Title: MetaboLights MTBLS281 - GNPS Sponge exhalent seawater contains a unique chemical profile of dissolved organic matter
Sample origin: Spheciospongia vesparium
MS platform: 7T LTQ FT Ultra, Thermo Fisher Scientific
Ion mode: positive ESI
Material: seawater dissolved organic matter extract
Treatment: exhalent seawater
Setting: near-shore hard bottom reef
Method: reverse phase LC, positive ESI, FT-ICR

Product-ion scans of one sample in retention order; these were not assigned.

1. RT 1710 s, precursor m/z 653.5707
MAJOR	355.3175	383.1387	389.1184	473.2889	595.3851	609.3973	610.2143	617.2227	635.3267	636.2083
MINOR	340.8634	401.4208	511.4827	550.1475

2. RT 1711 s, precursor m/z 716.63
MAJOR	463.4398	520.9294	655.4351	657.4453	672.5089	673.1478	680.1852	680.7960	688.3412	689.4810	698.1600	698.6741	699.1943	707.6883

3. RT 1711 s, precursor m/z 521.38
MAJOR	333.1841	419.3373	433.3909	441.1190	453.1586	462.0331	476.5197	477.3134	478.2798	485.1562	493.1823	494.2193	503.1770	504.2419

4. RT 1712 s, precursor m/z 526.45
MAJOR	210.0948	228.1213	281.0947	508.1634	509.1718
MINOR	175.0339	193.0211	211.1814	357.1866	467.1592	468.5641	480.8351	481.9949	483.1304

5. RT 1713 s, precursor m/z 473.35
MAJOR	413.1734	414.8262	429.2104	430.1376	431.2023	445.1294	454.1989	455.1527	456.2262
MINOR	388.2724	414.2197	426.9946	428.1993	438.2634

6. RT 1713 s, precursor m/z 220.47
MAJOR	149.1659	162.1384	164.0468	176.0329	176.9731	178.0565	179.0559	191.0211	192.0628	193.1639	202.0788	203.0464	204.1274	205.1186

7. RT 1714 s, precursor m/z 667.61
MAJOR	198.2378	507.0244	539.1810	573.2803	593.6918	611.3106	621.1320	623.3986	624.3134	629.4016	631.2078	639.5257	649.3899	650.3109

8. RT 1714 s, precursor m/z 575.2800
MAJOR	455.4088	456.3687	495.3739	557.2339
MINOR	359.1728	447.4640	471.3410	487.2166	496.4637	514.1240	515.1697	530.2660	556.3745	558.2490

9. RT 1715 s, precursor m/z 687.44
MAJOR	367.0696	435.0304	490.2654	497.5829	559.3406	560.3376	625.2030	627.1373	643.2076	651.1915	659.3125	668.8568	669.4360	670.2766

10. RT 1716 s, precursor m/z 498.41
MAJOR	210.2088	228.1423	438.3563	480.2267	481.1656
MINOR	175.0046	225.0855	271.1685	439.1577	454.1693	455.1655	455.9603	470.2767	471.3506

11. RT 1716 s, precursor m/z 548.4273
MAJOR	250.2747	374.9684	446.1223	477.5653	487.3376	489.0974	504.1211	505.0696	505.9271	513.1990	521.1456	529.3699	530.2427	531.1715

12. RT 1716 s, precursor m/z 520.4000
MAJOR	251.0278	359.3063	374.2226	459.3206	463.2189	474.1488	475.4010	476.3301	477.2212	492.4663	493.2024	502.3655	503.1431	520.4067

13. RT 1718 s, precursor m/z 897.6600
MAJOR	460.8434	497.3103	505.2820	517.1601	591.2807	609.4274	639.1710	691.3666	767.4873	769.3519	769.9019	799.3969	825.4554	853.0644

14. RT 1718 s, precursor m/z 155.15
MAJOR	72.9720	113.8647
MINOR	111.8739	113.0629	136.9298	137.8745

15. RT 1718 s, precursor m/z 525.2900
MAJOR	457.1598	467.3859	479.2580	481.1433	482.1991	483.3841	489.1933	497.1754	506.5776	507.1945	508.1961
MINOR	383.2408	463.3181	480.2070

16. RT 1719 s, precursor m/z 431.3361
MAJOR	387.2076	413.2400	414.1126
MINOR	245.9408	362.7882	372.0439	373.1232	386.2157	388.1404	389.1469	390.2623	395.1956	403.2453	404.2810

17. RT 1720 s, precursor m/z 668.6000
MAJOR	473.2818	500.3170	531.2720	541.0869	541.5938	590.8257	607.2454	621.7903	624.1000	625.2110	632.3284	650.1617	651.3561	659.1339

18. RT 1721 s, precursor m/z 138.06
MAJOR	95.9063	96.9588	108.9821	110.0175	111.0803	120.1031	121.0114	129.0927
MINOR	69.9787	81.9193	92.8763	93.9619	122.9104	133.1302

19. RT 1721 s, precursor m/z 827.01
MAJOR	481.4625	574.6992	650.4534	698.2405	698.9423	703.2826	744.2572	763.3248	790.7007	791.3845	797.5521	798.1945	808.2702	808.9897

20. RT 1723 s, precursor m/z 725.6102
MAJOR	430.9706	432.1716	445.4442	448.9182	599.2947	624.8290	658.2439	680.4153	682.4288	682.9481	690.6428	699.3371	708.1224	709.1254

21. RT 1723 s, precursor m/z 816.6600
MAJOR	368.2455	413.9690	450.9847	463.3829	526.3253	544.1744	555.9926	560.5797	729.2427	758.4556	770.3474	771.3022	774.6599	798.5390

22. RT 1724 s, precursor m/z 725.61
MAJOR	353.1184	430.9895	446.3902	449.1446	473.2924	561.3909	579.1355	597.2045	679.4025	682.4134	689.5267	707.2341	708.3284
MINOR	217.1002

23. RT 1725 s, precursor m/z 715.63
MAJOR	352.9949	420.0376	462.3515	517.3341	587.4020	595.2672	653.6042	669.5618	671.1733	672.2548	679.5422	696.9462	697.7236	698.3602

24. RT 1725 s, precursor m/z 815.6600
MAJOR	349.3093	389.2188	463.1001	502.0699	566.6395	687.3243	725.7998	743.0967	757.4812	757.9871	773.2067	796.9724	797.5112	799.4536

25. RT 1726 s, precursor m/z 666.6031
MAJOR	506.2199	534.3484	538.4334	554.1081	568.3752	571.8674	606.1679	607.1770	609.3222	623.3917	624.5060	625.5960	647.7438	648.5127

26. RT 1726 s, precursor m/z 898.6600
MAJOR	305.0459	371.8630	376.1639	402.1121	430.4094	455.4105	540.2214	616.1339	771.3316	782.5875	838.1327	862.0113	874.3135	880.2696

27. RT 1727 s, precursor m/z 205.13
MAJOR	134.9782	137.0723	146.1197	149.1597	160.0225	161.1106	162.0392	163.1145	164.0872	175.0878	177.0517	178.0550	187.0816	188.1104

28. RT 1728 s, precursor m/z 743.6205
MAJOR	491.1855	513.3751	551.1522	607.1133	615.5998	628.3556	662.9604	664.4795	684.1682	697.1151	707.4858	725.2311	725.8088	727.7866

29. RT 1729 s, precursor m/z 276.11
MAJOR	216.1501	217.0332	218.0162	230.2638	231.1132	232.0588	234.2066	246.1566	248.1697	257.1400	258.1468	259.1068
MINOR	188.0179	205.1433

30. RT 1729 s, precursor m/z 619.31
MAJOR	499.3714	500.3552	539.3616
MINOR	419.2124	491.3315	504.7987	575.3351	600.2159	601.2811
